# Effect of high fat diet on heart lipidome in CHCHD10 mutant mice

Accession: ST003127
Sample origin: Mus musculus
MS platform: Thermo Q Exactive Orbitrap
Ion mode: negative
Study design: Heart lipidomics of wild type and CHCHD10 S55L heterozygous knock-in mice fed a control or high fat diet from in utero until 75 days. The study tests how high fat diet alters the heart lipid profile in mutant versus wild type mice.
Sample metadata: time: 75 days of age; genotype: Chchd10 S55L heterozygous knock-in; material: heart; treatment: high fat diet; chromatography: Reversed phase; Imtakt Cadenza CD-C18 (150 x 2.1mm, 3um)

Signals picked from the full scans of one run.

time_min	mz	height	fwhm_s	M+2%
18.85	864.5153	3.1e5	16	-
18.85	902.5130	1.5e5	5	-
18.87	953.6219	3.5e5	16	-
18.87	1493.0762	2.2e5	5	-
18.88	850.5020	4.6e5	15	-
18.88	897.5001	3.0e5	11	-
18.88	216.2168	2.3e5	11	-
18.88	215.4679	1.0e5	11	-
18.90	303.2328	2.9e5	11	-
18.90	953.4751	2.5e5	15	-
18.90	1366.9774	2.3e5	7	-
18.90	911.4689	2.1e5	11	-
18.90	215.4636	7.5e4	15	-
18.92	954.6263	2.2e5	14	-
18.94	896.4977	5.2e5	15	-
18.94	1465.9700	5.1e5	274	-
18.94	821.5896	2.6e5	7	-
18.94	216.2113	2.0e5	10	-
18.94	220.1548	7.5e4	7	-
18.96	870.5770	2.8e5	14	-
18.96	830.5295	2.4e5	8	-
18.98	762.5423	5.0e5	11	-
18.98	915.5989	3.7e5	9	-
18.98	948.5948	3.5e5	16	-
18.98	768.0897	2.3e5	8	-
19.00	860.5456	4.6e5	9	-
19.00	1265.9832	4.2e5	541	-
19.00	1541.1350	2.3e5	7	-
19.02	897.5957	3.1e5	15	-
19.02	772.5940	3.1e5	7	-
19.02	773.5309	1.5e5	7	-
19.02	835.6083	1.4e5	6	-
19.02	214.4057	5.1e4	6	-
19.04	723.5166	2.2e5	14	-
19.04	858.5274	1.9e5	8	-
19.04	902.5130	1.9e5	6	-
19.04	821.6378	1.9e5	8	-
19.04	1466.9729	1.8e5	44	-
19.04	802.6187	1.6e5	9	-
19.04	214.1547	1.3e5	8	-
